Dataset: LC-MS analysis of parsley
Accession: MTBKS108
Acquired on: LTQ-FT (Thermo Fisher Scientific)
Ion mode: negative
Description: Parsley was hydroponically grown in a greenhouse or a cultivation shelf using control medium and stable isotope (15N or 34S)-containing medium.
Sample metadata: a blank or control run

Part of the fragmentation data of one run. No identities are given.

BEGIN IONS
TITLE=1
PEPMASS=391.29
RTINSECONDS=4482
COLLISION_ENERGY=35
322.89 6
327.44 35
329.33 4
344.74 13
345.38 100
351.08 4
353.15 4
355.25 6
373.37 29
374.32 3
END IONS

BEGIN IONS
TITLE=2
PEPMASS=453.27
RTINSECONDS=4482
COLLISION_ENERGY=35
200.87 3
407.45 100
435.03 6
435.87 3
END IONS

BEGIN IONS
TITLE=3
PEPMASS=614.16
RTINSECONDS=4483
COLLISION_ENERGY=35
393.90 17
491.15 23
528.02 22
535.64 17
568.27 100
595.23 37
596.05 61
596.91 42
610.08 26
614.18 26
END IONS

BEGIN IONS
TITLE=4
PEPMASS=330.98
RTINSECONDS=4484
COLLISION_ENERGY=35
180.96 5
234.98 7
285.18 11
287.08 3
313.23 100
315.30 3
331.14 3
END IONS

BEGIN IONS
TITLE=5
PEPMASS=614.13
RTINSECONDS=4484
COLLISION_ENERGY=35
467.89 67
518.34 36
525.75 44
545.97 53
556.14 34
556.98 47
567.71 54
578.49 100
595.58 50
597.18 41
END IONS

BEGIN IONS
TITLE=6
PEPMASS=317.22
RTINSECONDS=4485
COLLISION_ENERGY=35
299.26 100
301.26 3
END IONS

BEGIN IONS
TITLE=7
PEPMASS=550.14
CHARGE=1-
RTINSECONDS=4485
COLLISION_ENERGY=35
203.79 24
221.90 71
456.27 100
505.07 10
506.11 10
514.14 30
516.22 36
533.52 9
534.13 13
543.10 6
END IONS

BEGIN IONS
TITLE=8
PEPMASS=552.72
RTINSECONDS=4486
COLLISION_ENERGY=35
203.91 24
219.88 12
221.77 100
454.31 11
455.69 22
456.31 60
457.20 20
514.23 16
515.81 9
516.42 12
END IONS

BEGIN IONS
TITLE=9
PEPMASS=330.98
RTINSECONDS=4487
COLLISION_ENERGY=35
181.02 4
235.00 7
284.38 4
285.08 17
286.15 3
287.24 5
311.03 4
312.25 3
313.31 100
315.29 4
END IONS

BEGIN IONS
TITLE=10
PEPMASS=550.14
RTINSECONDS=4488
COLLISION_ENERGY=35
201.83 16
219.90 71
450.77 5
452.41 7
454.28 100
503.98 9
505.62 5
514.24 25
529.13 5
532.22 20
END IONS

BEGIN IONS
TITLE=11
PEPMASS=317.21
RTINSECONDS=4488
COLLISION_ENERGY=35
299.27 100
END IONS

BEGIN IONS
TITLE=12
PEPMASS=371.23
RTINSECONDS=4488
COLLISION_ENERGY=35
303.31 3
325.27 18
327.40 5
335.19 4
353.28 100
355.26 3
371.39 3
END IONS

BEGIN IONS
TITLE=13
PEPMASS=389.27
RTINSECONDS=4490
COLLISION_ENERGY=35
233.29 7
247.14 5
275.25 8
289.20 10
315.21 8
339.22 6
343.13 15
371.29 100
372.47 6
373.40 12
END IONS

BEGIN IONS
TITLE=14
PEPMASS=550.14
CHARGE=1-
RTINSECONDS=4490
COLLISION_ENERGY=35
201.89 20
219.88 87
426.44 7
454.34 100
461.17 4
504.11 4
513.62 14
514.34 63
531.77 5
532.50 6
END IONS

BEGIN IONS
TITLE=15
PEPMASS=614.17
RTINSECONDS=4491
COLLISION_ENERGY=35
202.30 19
468.04 31
545.52 56
552.00 13
567.48 38
569.92 35
576.78 100
578.26 53
586.10 14
595.70 62
END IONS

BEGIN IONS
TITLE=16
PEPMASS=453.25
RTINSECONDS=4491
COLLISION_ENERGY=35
407.42 100
409.71 3
434.98 7
END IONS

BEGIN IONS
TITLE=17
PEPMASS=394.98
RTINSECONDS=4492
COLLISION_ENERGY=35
331.02 100
377.16 3
END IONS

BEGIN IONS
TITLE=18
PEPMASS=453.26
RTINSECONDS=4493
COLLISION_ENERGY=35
407.41 100
435.24 4
END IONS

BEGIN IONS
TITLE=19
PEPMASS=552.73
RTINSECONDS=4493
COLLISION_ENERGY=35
203.90 17
219.82 9
221.94 77
222.88 10
456.32 100
457.37 16
488.31 9
514.48 9
516.47 18
535.09 26
END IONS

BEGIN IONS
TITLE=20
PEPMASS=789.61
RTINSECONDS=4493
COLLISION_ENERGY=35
456.40 36
458.34 61
459.28 100
721.43 26
729.20 49
741.69 28
759.42 38
771.29 61
775.72 54
789.60 31
END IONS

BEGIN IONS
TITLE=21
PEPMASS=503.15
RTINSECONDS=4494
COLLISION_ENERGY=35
212.69 16
308.24 20
411.53 27
413.44 19
457.12 100
457.73 15
458.94 42
467.42 30
468.18 17
485.25 43
END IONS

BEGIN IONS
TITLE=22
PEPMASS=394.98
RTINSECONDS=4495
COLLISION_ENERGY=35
331.01 100
END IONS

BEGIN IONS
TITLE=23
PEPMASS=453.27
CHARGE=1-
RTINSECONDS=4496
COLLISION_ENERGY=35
201.02 4
407.38 100
409.33 3
435.16 9
END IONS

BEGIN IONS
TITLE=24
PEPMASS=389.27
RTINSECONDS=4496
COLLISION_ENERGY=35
261.27 8
275.31 7
289.19 4
343.38 25
344.88 9
353.49 5
371.29 100
372.30 7
373.40 8
374.33 7
END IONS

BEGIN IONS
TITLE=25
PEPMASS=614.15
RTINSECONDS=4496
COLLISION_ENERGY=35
435.61 34
498.62 27
545.88 44
549.42 62
561.14 41
568.10 74
571.79 21
578.05 41
595.78 100
596.40 33
END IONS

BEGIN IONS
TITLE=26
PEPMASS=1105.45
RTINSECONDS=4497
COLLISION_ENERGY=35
748.83 73
1059.48 100
1085.99 88
END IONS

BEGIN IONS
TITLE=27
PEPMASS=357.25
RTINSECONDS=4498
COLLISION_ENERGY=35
271.04 4
285.37 5
311.07 7
323.40 5
339.35 100
341.30 12
END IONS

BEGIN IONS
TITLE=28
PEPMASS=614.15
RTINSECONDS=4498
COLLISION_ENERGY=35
283.15 20
395.30 40
400.00 29
499.30 24
518.61 30
568.15 53
570.04 80
577.63 41
595.45 100
596.31 22
END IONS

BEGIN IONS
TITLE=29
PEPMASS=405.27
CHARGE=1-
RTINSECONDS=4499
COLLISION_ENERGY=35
310.93 46
342.36 14
360.17 100
387.83 13
388.85 4
391.75 4
END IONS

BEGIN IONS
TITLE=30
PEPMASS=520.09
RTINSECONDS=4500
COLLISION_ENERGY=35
446.22 10
448.02 16
448.63 10
458.58 10
474.29 11
476.10 16
482.14 38
484.16 100
501.24 8
502.15 7
END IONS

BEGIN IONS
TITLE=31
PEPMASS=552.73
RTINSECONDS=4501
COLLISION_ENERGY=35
219.95 21
221.84 100
222.75 12
455.83 35
456.45 76
457.40 20
506.38 24
514.28 26
515.33 13
516.33 31
END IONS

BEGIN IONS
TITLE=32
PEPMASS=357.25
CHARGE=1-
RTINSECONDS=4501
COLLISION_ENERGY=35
243.33 5
259.31 4
273.18 6
285.16 8
287.17 4
299.41 5
311.24 6
323.16 8
339.30 100
341.22 14
END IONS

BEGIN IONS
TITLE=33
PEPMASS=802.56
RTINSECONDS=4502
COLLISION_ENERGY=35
613.26 12
739.59 3
742.60 100
756.64 14
758.10 4
769.93 3
783.88 5
END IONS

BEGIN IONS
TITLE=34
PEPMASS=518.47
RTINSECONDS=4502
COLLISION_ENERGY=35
430.22 8
446.49 10
447.30 5
472.09 14
474.02 5
475.31 7
480.31 8
482.21 100
483.31 18
490.10 5
END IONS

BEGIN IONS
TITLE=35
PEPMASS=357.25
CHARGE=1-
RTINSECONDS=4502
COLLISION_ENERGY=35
313.12 4
315.09 4
341.26 100
342.72 4
343.44 6
END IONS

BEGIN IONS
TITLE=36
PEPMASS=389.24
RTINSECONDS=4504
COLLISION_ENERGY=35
219.00 6
233.17 8
261.10 11
275.26 22
289.34 16
342.93 15
343.56 9
371.30 100
372.48 12
373.32 12
END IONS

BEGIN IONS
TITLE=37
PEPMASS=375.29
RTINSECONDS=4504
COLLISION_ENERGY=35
241.45 4
306.99 8
329.18 16
330.95 10
339.21 21
343.47 14
355.19 8
357.30 100
358.23 4
359.54 4
END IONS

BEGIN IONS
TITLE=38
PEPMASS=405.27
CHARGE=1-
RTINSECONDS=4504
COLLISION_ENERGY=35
250.04 3
311.04 35
342.33 27
342.98 4
359.47 26
360.28 100
388.65 31
397.99 6
END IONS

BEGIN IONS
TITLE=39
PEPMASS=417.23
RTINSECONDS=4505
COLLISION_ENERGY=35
287.32 7
289.30 20
313.10 6
335.54 10
353.38 25
355.59 17
371.08 70
373.30 98
399.27 100
411.20 9
END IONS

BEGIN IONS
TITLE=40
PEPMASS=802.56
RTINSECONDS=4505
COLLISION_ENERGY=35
471.90 5
473.11 6
672.06 5
733.82 5
742.59 100
756.61 13
779.00 6
783.52 4
784.50 5
785.21 9
END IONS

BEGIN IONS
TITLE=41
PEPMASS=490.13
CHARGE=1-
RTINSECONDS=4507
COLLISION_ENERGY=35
443.33 4
452.21 3
454.21 100
END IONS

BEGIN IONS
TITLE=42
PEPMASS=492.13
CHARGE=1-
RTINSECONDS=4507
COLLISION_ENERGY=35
445.30 9
446.27 7
454.22 62
455.31 23
456.26 100
473.73 5
474.41 3
END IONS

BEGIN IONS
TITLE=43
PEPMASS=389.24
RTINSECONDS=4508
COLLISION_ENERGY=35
247.26 3
275.27 8
281.17 3
289.38 5
329.38 6
343.01 12
353.40 11
371.28 100
372.40 8
373.42 8
END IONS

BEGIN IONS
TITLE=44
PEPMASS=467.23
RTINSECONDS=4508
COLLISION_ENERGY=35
379.04 10
399.23 10
420.77 27
421.38 16
422.72 9
423.48 17
429.35 9
431.01 23
449.44 100
450.39 26
END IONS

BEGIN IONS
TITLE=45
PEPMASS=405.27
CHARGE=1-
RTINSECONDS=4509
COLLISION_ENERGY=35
341.38 24
359.28 100
387.43 11
END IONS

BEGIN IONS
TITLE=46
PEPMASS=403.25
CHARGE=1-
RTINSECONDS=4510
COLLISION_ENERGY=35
339.37 71
341.46 5
357.13 100
385.12 16
385.93 6
387.35 6
END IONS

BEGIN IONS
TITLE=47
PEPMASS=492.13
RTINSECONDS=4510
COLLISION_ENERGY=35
445.49 12
454.27 37
455.30 26
456.27 100
473.67 5
END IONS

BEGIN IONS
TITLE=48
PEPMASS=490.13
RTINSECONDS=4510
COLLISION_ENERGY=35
444.34 4
453.26 3
454.32 100
472.09 3
END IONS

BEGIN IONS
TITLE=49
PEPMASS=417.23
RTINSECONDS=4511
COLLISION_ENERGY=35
264.89 10
328.95 8
335.23 7
343.20 14
353.36 46
371.11 39
373.32 100
398.59 15
399.37 9
411.22 14
END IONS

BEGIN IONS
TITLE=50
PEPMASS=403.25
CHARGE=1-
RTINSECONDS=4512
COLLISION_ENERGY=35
257.06 4
283.03 4
306.83 3
339.27 80
357.28 100
358.99 3
375.98 4
385.42 25
END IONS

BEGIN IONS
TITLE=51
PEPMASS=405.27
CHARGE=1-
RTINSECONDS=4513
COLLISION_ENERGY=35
293.06 4
310.91 15
325.34 4
329.27 8
338.98 3
343.34 25
361.21 34
389.37 100
END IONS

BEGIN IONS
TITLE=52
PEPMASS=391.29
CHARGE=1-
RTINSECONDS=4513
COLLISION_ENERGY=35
221.06 3
305.26 3
322.94 4
327.36 25
337.07 5
345.17 100
347.13 4
348.52 4
373.23 22
END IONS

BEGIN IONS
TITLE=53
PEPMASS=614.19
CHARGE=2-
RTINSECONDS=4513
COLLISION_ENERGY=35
485.73 26
506.10 32
530.80 57
544.51 42
562.75 67
568.46 32
595.88 100
596.57 32
616.98 25
1062.44 35
END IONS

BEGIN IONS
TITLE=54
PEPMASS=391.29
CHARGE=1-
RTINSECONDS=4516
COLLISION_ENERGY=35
233.13 3
327.43 15
333.05 5
337.27 7
345.26 100
372.51 4
373.33 15
374.44 8
END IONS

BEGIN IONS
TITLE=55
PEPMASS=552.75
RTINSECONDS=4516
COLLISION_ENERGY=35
203.89 40
221.80 100
456.23 95
457.21 23
506.50 10
507.35 12
514.15 12
516.24 20
517.68 9
534.35 24
END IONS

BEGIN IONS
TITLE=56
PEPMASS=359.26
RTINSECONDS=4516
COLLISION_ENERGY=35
313.06 3
314.99 3
341.32 100
342.83 3
343.48 3
END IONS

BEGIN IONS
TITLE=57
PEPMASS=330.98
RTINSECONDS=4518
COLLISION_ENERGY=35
235.01 8
285.03 15
287.18 5
313.20 100
314.15 7
315.35 7
323.34 3
END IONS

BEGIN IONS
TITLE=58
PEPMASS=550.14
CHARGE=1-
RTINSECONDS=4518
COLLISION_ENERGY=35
202.94 17
203.94 20
219.86 11
221.82 82
452.42 9
455.18 12
456.18 100
489.32 8
516.00 24
534.37 9
END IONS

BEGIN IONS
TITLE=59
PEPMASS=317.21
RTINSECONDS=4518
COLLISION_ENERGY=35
299.25 100
301.28 3
END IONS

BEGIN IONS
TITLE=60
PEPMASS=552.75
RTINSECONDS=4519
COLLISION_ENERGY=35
203.92 14
219.76 12
221.89 79
454.27 9
456.20 100
457.05 20
505.59 6
514.47 18
516.50 7
517.31 8
END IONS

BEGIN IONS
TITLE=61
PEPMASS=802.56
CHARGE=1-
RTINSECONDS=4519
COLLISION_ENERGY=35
247.14 7
647.30 7
730.80 15
742.58 42
743.62 100
757.12 7
757.79 25
785.20 13
789.41 10
793.96 10
END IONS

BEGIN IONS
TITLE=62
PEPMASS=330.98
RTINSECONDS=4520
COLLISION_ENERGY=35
234.90 4
285.18 14
311.16 3
313.34 100
314.20 3
END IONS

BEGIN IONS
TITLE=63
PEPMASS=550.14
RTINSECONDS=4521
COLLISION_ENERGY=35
201.77 20
219.88 69
454.24 100
503.70 3
514.31 29
523.22 9
532.25 8
534.23 4
END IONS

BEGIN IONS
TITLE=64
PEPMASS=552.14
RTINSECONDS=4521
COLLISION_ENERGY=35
203.94 11
221.83 63
444.77 6
456.33 100
466.85 5
506.40 7
514.27 7
515.58 11
516.31 21
534.14 9
END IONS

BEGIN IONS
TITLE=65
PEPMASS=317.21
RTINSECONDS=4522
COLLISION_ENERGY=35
299.24 100
END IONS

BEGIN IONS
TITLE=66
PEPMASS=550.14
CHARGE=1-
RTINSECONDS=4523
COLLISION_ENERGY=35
201.78 15
219.89 73
454.31 100
483.15 5
503.19 3
505.48 6
514.27 27
527.95 3
531.12 7
532.44 3
END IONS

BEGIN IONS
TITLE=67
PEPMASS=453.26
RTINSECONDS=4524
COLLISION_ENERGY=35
201.01 4
406.83 4
407.45 100
435.14 12
END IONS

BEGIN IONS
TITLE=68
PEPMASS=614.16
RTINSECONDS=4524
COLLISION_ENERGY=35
339.36 42
539.94 54
545.84 100
567.90 77
569.56 52
572.20 45
595.50 40
596.29 36
607.90 61
613.93 41
END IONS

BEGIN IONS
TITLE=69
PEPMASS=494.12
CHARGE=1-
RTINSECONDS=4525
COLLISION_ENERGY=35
407.01 8
447.77 6
450.17 12
455.18 35
456.26 100
457.33 71
458.23 51
462.48 6
475.46 11
476.42 16
END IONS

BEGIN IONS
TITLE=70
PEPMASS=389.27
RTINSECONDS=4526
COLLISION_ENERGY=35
233.25 11
247.19 9
275.18 17
289.42 19
343.02 13
346.07 8
353.35 8
371.32 100
372.35 21
373.38 22
END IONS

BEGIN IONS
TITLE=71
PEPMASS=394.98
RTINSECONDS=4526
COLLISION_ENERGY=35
331.12 100
376.48 7
377.40 4
END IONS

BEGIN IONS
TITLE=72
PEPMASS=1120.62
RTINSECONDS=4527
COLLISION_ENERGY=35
855.62 39
1098.53 13
1112.37 100
END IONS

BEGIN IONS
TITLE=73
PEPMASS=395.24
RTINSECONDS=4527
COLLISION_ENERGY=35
331.12 100
END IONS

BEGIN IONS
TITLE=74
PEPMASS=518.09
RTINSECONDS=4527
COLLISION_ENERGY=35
435.39 3
442.52 5
446.35 11
455.37 4
472.23 4
473.13 6
482.21 100
499.45 5
517.84 4
END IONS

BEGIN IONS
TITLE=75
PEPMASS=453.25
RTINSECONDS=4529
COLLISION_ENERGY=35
407.32 100
435.08 5
END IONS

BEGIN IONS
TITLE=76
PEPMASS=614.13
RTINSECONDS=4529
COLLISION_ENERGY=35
281.35 36
409.26 44
516.61 23
546.18 30
550.42 34
569.80 100
578.20 55
583.92 51
587.43 26
595.60 75
END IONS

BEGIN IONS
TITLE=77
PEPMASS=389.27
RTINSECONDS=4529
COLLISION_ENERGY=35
219.11 5
261.31 5
275.25 7
289.32 12
303.19 4
343.19 22
353.32 5
371.38 100
372.39 7
373.47 6
END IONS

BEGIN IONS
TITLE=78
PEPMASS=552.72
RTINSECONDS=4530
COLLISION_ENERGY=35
203.79 21
221.84 100
455.79 29
456.41 73
457.42 12
464.07 9
508.14 10
514.30 25
516.33 21
518.03 10
END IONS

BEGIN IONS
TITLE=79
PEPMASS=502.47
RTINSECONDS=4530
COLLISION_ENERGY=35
356.50 16
418.85 33
448.37 15
456.28 100
458.15 15
464.44 18
466.09 77
474.29 21
484.29 20
485.13 31
END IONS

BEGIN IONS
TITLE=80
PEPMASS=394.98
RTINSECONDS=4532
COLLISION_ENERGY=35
331.08 100
333.52 4
END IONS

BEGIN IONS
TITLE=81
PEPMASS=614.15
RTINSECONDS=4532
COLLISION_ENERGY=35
359.19 91
369.20 70
399.20 67
481.23 56
488.89 59
570.54 59
591.26 100
596.60 61
597.37 79
605.69 86
END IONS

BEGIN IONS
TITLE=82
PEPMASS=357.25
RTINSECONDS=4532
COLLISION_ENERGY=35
185.09 4
257.26 5
285.36 5
299.40 5
310.88 4
313.22 4
315.21 6
323.45 11
339.26 100
341.28 12
END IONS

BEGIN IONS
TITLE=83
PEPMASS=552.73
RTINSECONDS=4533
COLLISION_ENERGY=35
203.83 17
219.75 16
221.94 88
456.24 100
457.17 18
506.32 13
507.15 13
514.34 18
515.77 11
516.44 11
END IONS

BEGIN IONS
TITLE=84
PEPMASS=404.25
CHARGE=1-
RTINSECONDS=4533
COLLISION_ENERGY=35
174.00 8
233.99 9
340.32 56
348.34 12
358.37 100
366.45 9
385.76 36
387.44 30
388.34 11
398.32 7
END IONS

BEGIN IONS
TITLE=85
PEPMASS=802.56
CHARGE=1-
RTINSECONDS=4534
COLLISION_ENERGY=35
401.09 11
458.07 12
469.41 12
530.71 15
730.38 13
742.25 100
742.88 73
756.49 28
783.74 19
802.72 10
END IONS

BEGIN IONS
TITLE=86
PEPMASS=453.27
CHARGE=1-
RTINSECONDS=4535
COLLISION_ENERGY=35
200.95 4
407.48 100
435.19 6
END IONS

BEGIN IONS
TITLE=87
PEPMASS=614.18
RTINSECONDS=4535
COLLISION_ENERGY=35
365.44 30
497.42 25
515.60 25
557.29 20
566.40 63
568.74 23
577.13 29
578.15 32
592.20 23
596.08 100
END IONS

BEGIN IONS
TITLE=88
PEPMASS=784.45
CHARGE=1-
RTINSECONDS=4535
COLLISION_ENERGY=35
440.39 7
454.33 100
455.34 56
550.90 6
739.17 5
748.81 8
749.74 16
766.96 5
770.68 7
776.17 8
END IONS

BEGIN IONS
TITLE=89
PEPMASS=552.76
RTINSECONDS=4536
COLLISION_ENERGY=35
203.82 15
219.85 8
221.93 60
456.27 100
457.27 24
507.34 10
508.32 8
514.63 16
516.21 23
534.07 5
END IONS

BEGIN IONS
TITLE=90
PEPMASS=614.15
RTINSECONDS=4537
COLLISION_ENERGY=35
260.87 31
501.04 30
518.21 32
537.19 57
545.81 100
567.86 62
570.27 78
577.91 38
578.69 35
596.10 29
END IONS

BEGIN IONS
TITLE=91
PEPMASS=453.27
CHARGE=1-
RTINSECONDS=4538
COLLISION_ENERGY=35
200.89 4
407.38 100
435.31 7
END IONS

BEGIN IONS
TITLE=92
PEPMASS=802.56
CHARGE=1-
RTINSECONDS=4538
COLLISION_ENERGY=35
702.45 11
713.07 6
742.46 100
745.65 3
756.42 27
764.45 7
785.14 7
802.76 9
END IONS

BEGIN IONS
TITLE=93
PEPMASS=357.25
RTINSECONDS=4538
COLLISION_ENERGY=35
255.21 4
263.38 4
285.28 6
310.99 5
313.28 5
323.25 7
338.20 4
339.38 100
340.75 4
341.46 11
END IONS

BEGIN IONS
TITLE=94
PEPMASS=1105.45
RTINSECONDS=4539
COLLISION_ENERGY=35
774.53 16
905.21 12
925.34 24
1002.99 35
1045.59 17
1051.61 33
1061.33 100
1086.46 30
1105.82 29
END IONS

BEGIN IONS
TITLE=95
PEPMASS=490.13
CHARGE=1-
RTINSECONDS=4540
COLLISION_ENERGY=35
444.21 4
454.23 100
END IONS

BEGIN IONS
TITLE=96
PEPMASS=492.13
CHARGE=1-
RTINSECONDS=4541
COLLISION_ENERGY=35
445.29 9
446.32 6
454.25 51
455.40 36
456.26 100
END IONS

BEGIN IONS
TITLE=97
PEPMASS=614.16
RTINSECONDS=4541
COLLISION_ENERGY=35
402.33 30
404.85 27
545.88 44
556.37 21
568.17 100
569.52 74
570.62 25
587.18 34
596.17 42
597.02 50
END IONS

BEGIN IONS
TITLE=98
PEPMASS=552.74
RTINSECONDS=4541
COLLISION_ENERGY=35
203.81 17
221.88 86
222.60 5
454.11 9
456.21 100
457.15 20
506.20 13
516.31 16
525.02 5
534.58 14
END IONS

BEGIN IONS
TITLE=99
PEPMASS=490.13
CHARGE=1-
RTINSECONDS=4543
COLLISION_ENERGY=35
443.41 4
454.22 100
END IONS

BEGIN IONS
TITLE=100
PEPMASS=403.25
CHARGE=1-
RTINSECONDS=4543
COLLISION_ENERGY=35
186.99 4
251.34 5
339.39 92
357.25 100
360.10 4
369.22 4
385.08 12
385.85 4
398.43 6
399.44 4
END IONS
